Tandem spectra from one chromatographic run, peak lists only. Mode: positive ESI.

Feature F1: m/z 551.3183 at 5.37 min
211.106;23,
245.161;20,
261.116;28,
311.706;20,
357.073;28,
395.377;25,
397.337;25,
450.243;38,
493.282;26,
495.295;25,
496.264;20,
516.337;25,
530.440;29,
533.396;20,
549.311;67,
549.379;44,
549.440;28,
551.322;999

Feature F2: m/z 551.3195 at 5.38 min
187.064;24,
210.119;22,
223.143;22,
229.152;20,
319.291;19,
393.195;24,
419.170;20,
451.267;23,
477.249;21,
478.270;20,
493.327;21,
495.250;62,
520.854;25,
548.606;22,
549.239;24,
549.313;90,
549.366;32,
551.320;999

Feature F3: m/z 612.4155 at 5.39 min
133.080;43,
193.101;36,
200.106;39,
231.175;40,
241.987;49,
325.246;40,
344.006;43,
385.210;39,
393.353;54,
474.241;43,
549.766;43,
609.323;143,
609.405;101,
609.926;59,
610.189;42,
610.424;51,
610.807;43,
612.411;999

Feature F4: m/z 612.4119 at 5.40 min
117.087;81,
148.056;37,
185.151;38,
264.183;45,
267.021;38,
271.218;42,
283.273;57,
337.112;61,
389.247;41,
535.518;48,
563.390;46,
564.465;40,
609.264;57,
609.333;72,
609.405;54,
610.328;53,
610.463;42,
612.410;999

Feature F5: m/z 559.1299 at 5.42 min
189.141;42,
221.141;31,
223.062;38,
224.069;48,
235.127;45,
298.139;56,
300.078;34,
311.281;31,
321.057;39,
358.071;41,
426.745;31,
429.296;32,
556.390;32,
556.425;39,
557.205;31,
557.327;58,
557.447;50,
559.134;999

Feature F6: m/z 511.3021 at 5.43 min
172.103;34,
221.230;32,
233.157;34,
239.240;74,
257.241;32,
338.248;34,
340.275;29,
373.229;37,
429.197;29,
441.128;41,
453.341;37,
481.998;31,
505.295;31,
508.338;30,
509.331;66,
509.370;30,
509.414;32,
511.304;999

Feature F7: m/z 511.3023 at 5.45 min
89.056;48,
142.040;50,
155.099;46,
233.045;48,
265.006;62,
291.129;54,
293.051;52,
293.238;46,
305.800;44,
325.128;44,
334.198;44,
341.308;46,
397.277;46,
473.267;48,
509.302;71,
509.355;171,
509.412;44,
511.304;999

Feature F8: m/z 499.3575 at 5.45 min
167.092;38,
223.128;31,
262.226;36,
307.228;93,
340.292;40,
355.263;38,
423.369;33,
441.210;41,
442.333;40,
457.386;40,
463.411;38,
468.389;38,
480.946;36,
496.369;60,
497.277;398,
497.356;122,
497.429;52,
499.357;999

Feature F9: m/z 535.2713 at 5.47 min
299.299;18,
307.111;18,
335.226;20,
363.169;95,
419.241;54,
420.230;33,
421.205;20,
433.201;26,
449.235;30,
463.233;20,
475.297;120,
476.307;37,
493.323;51,
494.335;33,
497.276;28,
533.317;17,
533.371;38,
535.271;999

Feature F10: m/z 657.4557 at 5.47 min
190.893;26,
197.058;29,
234.178;26,
310.252;23,
325.278;23,
327.210;24,
338.110;32,
415.243;26,
447.326;23,
527.900;25,
595.391;23,
611.417;32,
645.388;26,
654.433;41,
654.487;39,
655.446;60,
655.529;31,
657.455;999

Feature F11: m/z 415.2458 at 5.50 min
145.093;44,
150.105;46,
153.098;55,
174.993;37,
203.023;49,
205.014;35,
213.023;56,
216.142;44,
245.182;44,
259.134;53,
260.067;37,
273.218;48,
334.794;35,
381.357;67,
396.335;42,
413.191;42,
413.327;49,
415.245;999

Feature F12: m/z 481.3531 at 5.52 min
95.086;42,
183.037;49,
205.113;34,
213.139;39,
270.863;32,
272.238;36,
289.213;35,
309.287;32,
333.132;34,
375.054;38,
379.958;32,
387.035;46,
423.247;32,
443.357;60,
466.368;36,
479.280;46,
479.374;77,
481.352;999

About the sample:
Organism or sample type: Homo sapiens
MS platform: maXis
Material: feces
Clinical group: healthy
Dataset: DrugMetabolism
Accession: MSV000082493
